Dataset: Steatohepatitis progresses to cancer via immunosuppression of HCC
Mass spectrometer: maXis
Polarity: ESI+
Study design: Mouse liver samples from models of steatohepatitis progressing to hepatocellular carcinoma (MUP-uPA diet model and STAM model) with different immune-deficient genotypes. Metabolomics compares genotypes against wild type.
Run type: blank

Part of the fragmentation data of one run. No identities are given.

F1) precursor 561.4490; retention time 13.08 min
abundant (40-100%):
561.450
low abundance (0-10%):
86.101 / 186.996 / 204.142 / 225.067 / 292.239 / 307.287 / 337.917 / 377.921 / 389.229 / 435.310 / 435.384 / 558.396 / 558.521 / 559.157 / 559.385 / 559.456 / 559.515

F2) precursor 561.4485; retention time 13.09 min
abundant (40-100%):
561.449
low abundance (0-10%):
175.000 / 178.126 / 188.090 / 226.954 / 351.257 / 359.202 / 362.820 / 380.253 / 393.311 / 515.346 / 521.373 / 526.144 / 559.271 / 559.344 / 559.386 / 559.465 / 559.517

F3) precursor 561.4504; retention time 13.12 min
abundant (40-100%):
561.451
less abundant (10-40%):
559.387
low abundance (0-10%):
89.059 / 165.981 / 190.899 / 203.104 / 223.895 / 246.967 / 282.275 / 347.221 / 351.255 / 369.351 / 429.398 / 522.410 / 542.390 / 558.418 / 558.531 / 559.553

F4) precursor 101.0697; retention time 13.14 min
abundant (40-100%):
101.069
low abundance (0-10%):
82.937 / 98.006

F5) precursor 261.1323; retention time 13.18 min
abundant (40-100%):
261.133
less abundant (10-40%):
119.084 / 134.996 / 139.976 / 164.979 / 190.997 / 206.114 / 246.160
low abundance (0-10%):
174.129 / 192.874 / 204.989 / 206.994 / 244.138

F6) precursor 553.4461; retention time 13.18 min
abundant (40-100%):
553.445
less abundant (10-40%):
550.629
low abundance (0-10%):
121.098 / 135.117 / 142.936 / 191.175 / 216.925 / 234.967 / 269.249 / 456.222 / 472.877 / 533.458 / 537.011 / 550.450 / 551.360 / 551.433 / 551.527 / 551.620

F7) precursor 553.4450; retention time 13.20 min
abundant (40-100%):
553.445
low abundance (0-10%):
99.044 / 101.071 / 127.144 / 191.180 / 209.202 / 251.176 / 265.249 / 331.292 / 452.814 / 453.970 / 531.027 / 550.376 / 550.633 / 551.358 / 551.419 / 551.458 / 551.639

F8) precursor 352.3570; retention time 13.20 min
abundant (40-100%):
352.357
less abundant (10-40%):
268.064 / 350.293
low abundance (0-10%):
84.084 / 126.126 / 152.085 / 153.128 / 168.038 / 190.007 / 204.021 / 217.080 / 265.079 / 269.027 / 269.060 / 269.157 / 313.166 / 319.260 / 333.219

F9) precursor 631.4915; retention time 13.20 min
abundant (40-100%):
631.490
less abundant (10-40%):
421.283
low abundance (0-10%):
85.099 / 120.094 / 143.185 / 246.149 / 293.220 / 304.975 / 314.980 / 343.219 / 355.072 / 372.097 / 405.343 / 423.310 / 564.971 / 611.967 / 629.454 / 629.971

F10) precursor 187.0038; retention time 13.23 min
abundant (40-100%):
119.974 / 162.993 / 163.988 / 164.989
less abundant (10-40%):
129.970 / 163.966 / 165.946 / 172.987 / 187.005
low abundance (0-10%):
86.096 / 101.059 / 118.964 / 122.960 / 144.954 / 145.977 / 153.089 / 165.993 / 174.987

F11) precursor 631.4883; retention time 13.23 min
abundant (40-100%):
631.494
less abundant (10-40%):
421.292
low abundance (0-10%):
159.002 / 224.044 / 239.107 / 306.281 / 312.297 / 355.073 / 381.259 / 410.340 / 422.309 / 454.333 / 491.864 / 501.354 / 511.371 / 628.478 / 628.527 / 629.490

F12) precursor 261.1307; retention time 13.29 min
abundant (40-100%):
261.130
less abundant (10-40%):
130.080 / 135.003 / 164.092 / 196.013 / 203.026 / 243.145 / 245.079
low abundance (0-10%):
131.962 / 164.111 / 204.020 / 233.877 / 236.884

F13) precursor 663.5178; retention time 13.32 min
abundant (40-100%):
663.517
less abundant (10-40%):
453.322
low abundance (0-10%):
109.099 / 135.119 / 264.129 / 437.907 / 454.322 / 455.329 / 457.338 / 480.175 / 534.431 / 660.217 / 660.474 / 660.575 / 660.971 / 661.449 / 661.487 / 661.967

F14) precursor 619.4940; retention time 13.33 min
abundant (40-100%):
619.491
less abundant (10-40%):
617.470
low abundance (0-10%):
125.094 / 162.096 / 269.124 / 315.877 / 409.293 / 412.305 / 549.301 / 553.013 / 571.382 / 573.557 / 616.456 / 616.565 / 617.432 / 617.555 / 617.718 / 617.924

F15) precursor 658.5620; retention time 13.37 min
abundant (40-100%):
283.263 / 453.319 / 655.512 / 656.514 / 658.566
less abundant (10-40%):
135.117 / 191.180 / 284.267 / 433.355 / 455.337
low abundance (0-10%):
107.085 / 181.103 / 190.017 / 209.188 / 322.319 / 547.396 / 655.296 / 656.381

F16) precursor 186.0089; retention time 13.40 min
abundant (40-100%):
117.979 / 143.954 / 161.971 / 162.993 / 163.967 / 186.013
less abundant (10-40%):
81.072 / 115.965 / 116.969 / 119.972 / 127.975 / 133.974 / 145.955 / 145.984 / 158.989 / 163.924 / 163.989 / 164.990

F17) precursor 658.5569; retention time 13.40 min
abundant (40-100%):
655.512 / 656.521 / 658.559
less abundant (10-40%):
135.117 / 283.268 / 284.271 / 453.318
low abundance (0-10%):
121.075 / 136.119 / 153.131 / 191.184 / 199.209 / 209.207 / 433.353 / 455.340 / 619.221 / 620.222 / 655.369

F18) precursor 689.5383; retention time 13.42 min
abundant (40-100%):
689.534
less abundant (10-40%):
479.334
low abundance (0-10%):
135.122 / 185.144 / 262.123 / 266.149 / 337.982 / 388.255 / 407.253 / 446.317 / 480.341 / 481.358 / 625.336 / 651.063 / 686.520 / 686.583 / 687.491 / 687.543

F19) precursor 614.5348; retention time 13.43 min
abundant (40-100%):
135.117 / 191.179 / 283.264 / 389.327 / 409.293 / 611.490 / 614.536
less abundant (10-40%):
153.127 / 192.185 / 209.194 / 284.270 / 612.487
low abundance (0-10%):
107.083 / 109.098 / 121.100 / 149.132 / 411.308 / 610.943

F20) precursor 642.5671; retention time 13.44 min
abundant (40-100%):
642.560
less abundant (10-40%):
98.098 / 149.132 / 191.181 / 236.239 / 262.260 / 283.262 / 435.037 / 499.372 / 639.454 / 639.541 / 640.546 / 640.927
low abundance (0-10%):
117.071 / 163.154 / 435.312 / 500.390 / 587.548

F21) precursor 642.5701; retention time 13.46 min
abundant (40-100%):
642.562
less abundant (10-40%):
191.181 / 283.269
low abundance (0-10%):
135.117 / 153.123 / 183.011 / 226.971 / 309.274 / 321.083 / 435.298 / 436.309 / 437.329 / 438.325 / 587.549 / 639.384 / 639.932 / 640.533 / 640.940

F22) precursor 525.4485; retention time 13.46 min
abundant (40-100%):
525.452
less abundant (10-40%):
523.437
low abundance (0-10%):
250.249 / 254.154 / 254.251 / 260.957 / 264.235 / 268.759 / 298.956 / 305.114 / 305.316 / 463.371 / 507.419 / 507.462 / 508.411 / 510.408 / 522.451 / 522.519

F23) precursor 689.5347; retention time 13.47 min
abundant (40-100%):
689.532
less abundant (10-40%):
479.338
low abundance (0-10%):
83.084 / 184.889 / 191.180 / 204.996 / 309.179 / 310.295 / 320.961 / 480.348 / 481.357 / 644.316 / 682.185 / 686.334 / 686.445 / 686.511 / 686.582 / 687.505

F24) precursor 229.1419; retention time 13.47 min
abundant (40-100%):
229.142
less abundant (10-40%):
148.979 / 171.992
low abundance (0-10%):
85.101 / 99.080 / 118.964 / 119.974 / 127.964 / 137.989 / 163.963 / 172.988 / 179.054 / 184.883 / 185.087 / 186.981 / 187.115 / 205.995 / 206.016

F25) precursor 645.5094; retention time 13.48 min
abundant (40-100%):
645.508
less abundant (10-40%):
642.575
low abundance (0-10%):
111.077 / 119.086 / 191.177 / 268.088 / 280.168 / 373.199 / 435.307 / 436.315 / 437.324 / 588.563 / 641.489 / 642.480 / 643.144 / 643.482 / 643.562 / 643.782

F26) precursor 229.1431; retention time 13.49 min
abundant (40-100%):
229.144
less abundant (10-40%):
148.975 / 171.990 / 172.009
low abundance (0-10%):
119.975 / 164.965 / 171.939 / 174.074 / 184.890 / 186.981 / 187.977 / 206.012 / 216.991

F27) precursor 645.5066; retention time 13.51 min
abundant (40-100%):
645.507
less abundant (10-40%):
435.309
low abundance (0-10%):
436.313 / 437.328 / 438.331 / 642.574 / 643.447 / 643.565 / 643.776

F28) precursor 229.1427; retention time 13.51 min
abundant (40-100%):
229.144
less abundant (10-40%):
119.975 / 163.967 / 171.994
low abundance (0-10%):
80.937 / 80.949 / 116.949 / 128.960 / 133.964 / 145.963 / 148.974 / 155.142 / 162.952 / 177.009 / 189.117 / 202.909 / 211.124 / 215.003

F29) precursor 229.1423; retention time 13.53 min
abundant (40-100%):
229.142
less abundant (10-40%):
145.957 / 148.978 / 171.995
low abundance (0-10%):
118.965 / 119.977 / 146.088 / 158.969 / 163.936 / 182.897 / 186.978 / 189.120 / 207.040

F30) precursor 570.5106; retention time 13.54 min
abundant (40-100%):
567.460
less abundant (10-40%):
135.118 / 153.127 / 191.181 / 283.262 / 345.299 / 568.464
low abundance (0-10%):
83.084 / 95.085 / 109.101 / 119.084 / 121.102 / 125.092 / 209.187 / 284.284 / 365.272 / 567.566 / 570.512

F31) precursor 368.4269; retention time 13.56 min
abundant (40-100%):
368.426
less abundant (10-40%):
366.369
low abundance (0-10%):
101.073 / 126.131 / 146.982 / 150.992 / 182.188 / 184.888 / 192.949 / 199.007 / 227.078 / 239.086 / 257.045 / 283.221 / 323.878 / 351.201 / 366.155 / 366.323

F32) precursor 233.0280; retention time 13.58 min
abundant (40-100%):
173.991
less abundant (10-40%):
107.963 / 148.978 / 149.980 / 150.974 / 187.884
low abundance (0-10%):
125.073 / 133.962 / 147.015 / 147.118 / 151.977 / 158.975 / 168.043 / 171.989 / 172.987 / 191.996 / 192.076 / 210.913

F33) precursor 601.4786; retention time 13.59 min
abundant (40-100%):
601.481
low abundance (0-10%):
104.992 / 191.186 / 238.124 / 287.207 / 324.204 / 330.209 / 380.303 / 391.285 / 434.174 / 498.539 / 513.973 / 598.451 / 598.509 / 598.556 / 599.419 / 599.493 / 599.534

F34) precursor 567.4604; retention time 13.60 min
abundant (40-100%):
567.461
less abundant (10-40%):
282.280 / 310.313
low abundance (0-10%):
93.073 / 113.098 / 191.184 / 281.296 / 299.307 / 310.339 / 311.310 / 499.379 / 564.360 / 564.454 / 564.595 / 565.336 / 565.381 / 565.465 / 565.571

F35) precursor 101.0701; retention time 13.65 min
abundant (40-100%):
101.070
low abundance (0-10%):
82.936 / 89.002

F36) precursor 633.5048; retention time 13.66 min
abundant (40-100%):
633.507
less abundant (10-40%):
423.308
low abundance (0-10%):
221.038 / 268.299 / 268.957 / 271.198 / 298.282 / 300.202 / 399.205 / 424.324 / 425.336 / 556.100 / 563.983 / 630.368 / 630.421 / 630.477 / 631.485 / 631.523

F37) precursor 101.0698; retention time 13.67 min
abundant (40-100%):
101.070
low abundance (0-10%):
82.931

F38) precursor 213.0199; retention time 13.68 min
abundant (40-100%):
213.018
less abundant (10-40%):
148.977 / 150.972 / 162.992 / 189.010 / 190.006
low abundance (0-10%):
131.062 / 163.978 / 164.991 / 172.985 / 192.019 / 195.099

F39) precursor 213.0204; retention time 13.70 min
abundant (40-100%):
162.992 / 213.019
less abundant (10-40%):
129.051 / 130.087 / 148.977 / 149.982 / 172.988 / 179.097 / 190.078
low abundance (0-10%):
83.083 / 139.988 / 163.989 / 164.992 / 172.949 / 189.006 / 190.004 / 191.025 / 193.007

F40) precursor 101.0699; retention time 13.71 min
abundant (40-100%):
101.070
low abundance (0-10%):
82.939

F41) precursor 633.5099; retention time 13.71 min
abundant (40-100%):
633.508
low abundance (0-10%):
110.105 / 118.973 / 125.078 / 275.164 / 320.234 / 423.319 / 424.309 / 424.331 / 453.330 / 463.687 / 476.747 / 529.017 / 551.208 / 593.274 / 631.457 / 631.488 / 631.580

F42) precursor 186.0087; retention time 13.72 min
abundant (40-100%):
162.992
less abundant (10-40%):
117.979 / 119.974 / 122.961 / 143.954 / 161.970 / 163.969 / 163.992 / 172.992 / 186.007
low abundance (0-10%):
121.962 / 126.110 / 127.975 / 129.971 / 132.955 / 140.980 / 140.993 / 173.982

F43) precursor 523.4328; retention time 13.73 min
abundant (40-100%):
523.433
low abundance (0-10%):
118.965 / 158.965 / 163.001 / 171.875 / 185.118 / 211.092 / 218.918 / 229.879 / 231.094 / 318.948 / 427.424 / 455.829 / 507.410 / 520.412 / 520.488 / 520.548 / 521.440

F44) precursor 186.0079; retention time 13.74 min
abundant (40-100%):
162.993 / 186.009
less abundant (10-40%):
116.973 / 117.977 / 118.964 / 119.974 / 127.975 / 143.958 / 145.954 / 161.969 / 163.988 / 164.990 / 172.989 / 181.975
low abundance (0-10%):
118.979 / 123.963 / 142.995 / 179.978

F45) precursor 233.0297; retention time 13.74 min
abundant (40-100%):
173.991
less abundant (10-40%):
107.967 / 150.975 / 175.034 / 183.005 / 233.027
low abundance (0-10%):
148.979 / 160.964 / 172.992 / 174.994 / 185.974 / 187.886 / 191.099 / 208.994 / 209.014 / 209.871 / 214.138 / 231.146

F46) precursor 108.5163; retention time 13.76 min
abundant (40-100%):
80.939 / 98.950

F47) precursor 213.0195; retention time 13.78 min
abundant (40-100%):
213.021
less abundant (10-40%):
130.082 / 162.990
low abundance (0-10%):
111.055 / 158.976 / 164.992 / 172.999 / 173.095 / 184.053 / 189.005 / 190.004 / 190.942 / 191.021 / 192.018 / 195.127 / 196.087 / 196.131 / 208.948

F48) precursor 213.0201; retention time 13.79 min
abundant (40-100%):
162.992 / 213.019
less abundant (10-40%):
104.921 / 106.916 / 130.084 / 172.072 / 199.217
low abundance (0-10%):
121.965 / 127.953 / 131.080 / 158.974 / 163.985 / 164.989 / 172.987 / 189.005 / 190.004 / 190.986

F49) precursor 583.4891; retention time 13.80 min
abundant (40-100%):
583.492
less abundant (10-40%):
581.477
low abundance (0-10%):
101.068 / 165.128 / 176.998 / 191.175 / 235.992 / 353.163 / 367.175 / 371.658 / 415.032 / 468.798 / 513.382 / 514.962 / 539.422 / 580.500 / 581.288 / 581.375

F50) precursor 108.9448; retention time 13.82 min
abundant (40-100%):
80.938 / 98.947
low abundance (0-10%):
90.934

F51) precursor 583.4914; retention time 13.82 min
abundant (40-100%):
583.490
less abundant (10-40%):
581.474
low abundance (0-10%):
123.042 / 133.083 / 144.110 / 145.104 / 203.130 / 218.915 / 238.958 / 395.814 / 442.940 / 444.911 / 459.034 / 513.381 / 532.816 / 572.864 / 581.366 / 581.418

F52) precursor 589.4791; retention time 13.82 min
abundant (40-100%):
589.480
less abundant (10-40%):
587.547
low abundance (0-10%):
80.944 / 169.161 / 219.063 / 227.200 / 272.059 / 298.082 / 310.320 / 388.954 / 421.250 / 541.432 / 573.459 / 586.451 / 586.494 / 587.370 / 587.416 / 587.463

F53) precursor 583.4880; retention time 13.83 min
abundant (40-100%):
583.490
less abundant (10-40%):
581.477
low abundance (0-10%):
85.101 / 178.136 / 191.177 / 193.185 / 265.155 / 271.976 / 311.294 / 359.313 / 385.881 / 453.322 / 513.378 / 564.869 / 580.362 / 581.302 / 581.381 / 581.607

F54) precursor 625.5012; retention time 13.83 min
abundant (40-100%):
625.502
low abundance (0-10%):
189.012 / 191.187 / 225.073 / 243.930 / 361.131 / 384.992 / 469.844 / 510.076 / 587.415 / 588.557 / 591.420 / 597.574 / 608.211 / 622.434 / 623.350 / 623.523 / 623.558

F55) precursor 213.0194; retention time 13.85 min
abundant (40-100%):
162.992 / 213.021
less abundant (10-40%):
130.084 / 148.973 / 171.945 / 195.133
low abundance (0-10%):
163.981 / 163.998 / 170.178 / 172.968 / 172.987 / 176.035 / 191.025 / 191.982 / 193.009

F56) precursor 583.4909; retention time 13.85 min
abundant (40-100%):
581.479 / 583.490
low abundance (0-10%):
135.115 / 226.956 / 232.182 / 252.951 / 294.227 / 308.344 / 311.177 / 311.316 / 342.732 / 519.258 / 530.387 / 531.224 / 541.420 / 543.041 / 580.379 / 581.366

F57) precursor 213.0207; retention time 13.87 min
abundant (40-100%):
162.992 / 213.018
less abundant (10-40%):
83.082 / 127.030 / 148.979 / 158.958 / 168.998 / 171.941 / 189.005
low abundance (0-10%):
87.042 / 130.084 / 131.927 / 164.984 / 171.195

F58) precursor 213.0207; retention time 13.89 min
abundant (40-100%):
162.994 / 213.022
less abundant (10-40%):
130.087 / 189.010 / 191.024
low abundance (0-10%):
109.075 / 130.065 / 148.978 / 153.164 / 198.098 / 200.978 / 211.149

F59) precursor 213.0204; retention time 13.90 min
abundant (40-100%):
162.992 / 213.021
less abundant (10-40%):
130.085 / 148.976 / 164.994
low abundance (0-10%):
133.928 / 160.970 / 163.993 / 170.188 / 172.175 / 172.945 / 188.998 / 201.022

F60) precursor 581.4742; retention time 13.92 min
abundant (40-100%):
581.474
low abundance (0-10%):
118.968 / 191.028 / 216.925 / 239.007 / 249.223 / 300.263 / 311.934 / 327.220 / 341.917 / 353.262 / 367.174 / 457.300 / 545.482 / 570.982 / 578.471 / 579.382 / 579.528

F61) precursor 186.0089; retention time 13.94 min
abundant (40-100%):
162.993 / 186.009
less abundant (10-40%):
117.978 / 119.977 / 163.988 / 172.990
low abundance (0-10%):
110.058 / 121.966 / 127.958 / 127.975 / 139.987 / 140.996 / 145.949 / 146.982 / 158.120 / 164.990 / 180.983 / 181.979

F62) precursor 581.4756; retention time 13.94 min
abundant (40-100%):
581.475
low abundance (0-10%):
113.055 / 177.015 / 220.956 / 278.287 / 299.287 / 329.202 / 340.000 / 368.377 / 413.791 / 506.181 / 511.296 / 513.391 / 549.501 / 553.829 / 578.582 / 579.403 / 579.475

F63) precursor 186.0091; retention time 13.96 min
abundant (40-100%):
162.993 / 186.007
less abundant (10-40%):
117.980 / 143.963 / 145.956 / 161.970 / 163.964 / 163.990 / 179.986
low abundance (0-10%):
118.974 / 140.996 / 142.995 / 144.984 / 162.966 / 164.992 / 167.112 / 172.983 / 176.992

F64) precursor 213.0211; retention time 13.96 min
abundant (40-100%):
162.989 / 213.018
less abundant (10-40%):
130.081 / 148.976 / 163.985 / 190.006
low abundance (0-10%):
131.084 / 148.953 / 167.101 / 190.942 / 190.987 / 193.021

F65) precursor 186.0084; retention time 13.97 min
abundant (40-100%):
162.994 / 186.009
less abundant (10-40%):
117.979 / 119.974 / 143.957 / 145.954 / 161.968
low abundance (0-10%):
86.092 / 116.971 / 135.996 / 140.996 / 146.084 / 158.941 / 163.966 / 163.990 / 172.988 / 179.980 / 181.976

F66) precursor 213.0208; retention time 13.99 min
abundant (40-100%):
162.990 / 213.022
less abundant (10-40%):
127.957 / 148.975 / 172.986 / 186.009 / 189.011 / 190.971 / 191.016 / 195.127
low abundance (0-10%):
130.082 / 150.971 / 156.059 / 186.996 / 190.939

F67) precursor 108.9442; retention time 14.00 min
abundant (40-100%):
98.948
less abundant (10-40%):
80.937

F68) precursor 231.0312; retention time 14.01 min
abundant (40-100%):
171.993
less abundant (10-40%):
82.945 / 148.976 / 173.994 / 181.004 / 231.032
low abundance (0-10%):
149.976 / 150.981 / 160.967 / 162.993 / 172.975 / 173.110 / 180.978 / 184.978 / 207.038 / 209.010 / 217.995 / 221.014

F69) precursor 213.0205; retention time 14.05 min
abundant (40-100%):
162.992 / 213.019
less abundant (10-40%):
130.085 / 148.977 / 158.977 / 164.992 / 174.987
low abundance (0-10%):
123.963 / 149.009 / 170.086 / 171.945 / 191.022 / 192.983

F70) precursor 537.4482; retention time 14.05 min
abundant (40-100%):
537.449
low abundance (0-10%):
177.110 / 216.930 / 252.969 / 257.258 / 266.896 / 282.279 / 306.139 / 307.130 / 426.750 / 427.200 / 461.422 / 466.421 / 491.224 / 496.382 / 535.242 / 535.312 / 535.513

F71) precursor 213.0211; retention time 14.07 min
abundant (40-100%):
213.020
less abundant (10-40%):
148.978 / 162.994 / 172.988 / 174.997
low abundance (0-10%):
100.110 / 122.964 / 129.049 / 130.081 / 158.981 / 164.993 / 179.102 / 185.098 / 189.016 / 190.987 / 191.030 / 195.119 / 203.001

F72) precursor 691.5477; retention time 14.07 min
abundant (40-100%):
691.548
less abundant (10-40%):
481.351
low abundance (0-10%):
96.919 / 207.038 / 218.919 / 227.053 / 237.113 / 239.205 / 274.943 / 313.025 / 326.871 / 418.984 / 482.354 / 483.312 / 483.363 / 557.471 / 689.461 / 689.538

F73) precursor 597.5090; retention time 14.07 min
abundant (40-100%):
597.508
less abundant (10-40%):
595.492
low abundance (0-10%):
140.967 / 142.943 / 186.128 / 191.184 / 203.981 / 214.260 / 226.179 / 306.173 / 309.277 / 311.302 / 345.234 / 434.296 / 512.300 / 542.435 / 595.424 / 595.936

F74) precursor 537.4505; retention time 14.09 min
abundant (40-100%):
537.453
low abundance (0-10%):
109.102 / 145.127 / 205.074 / 213.043 / 311.288 / 319.225 / 326.832 / 328.294 / 354.810 / 426.803 / 468.978 / 471.786 / 521.480 / 521.531 / 524.625 / 535.192 / 535.399
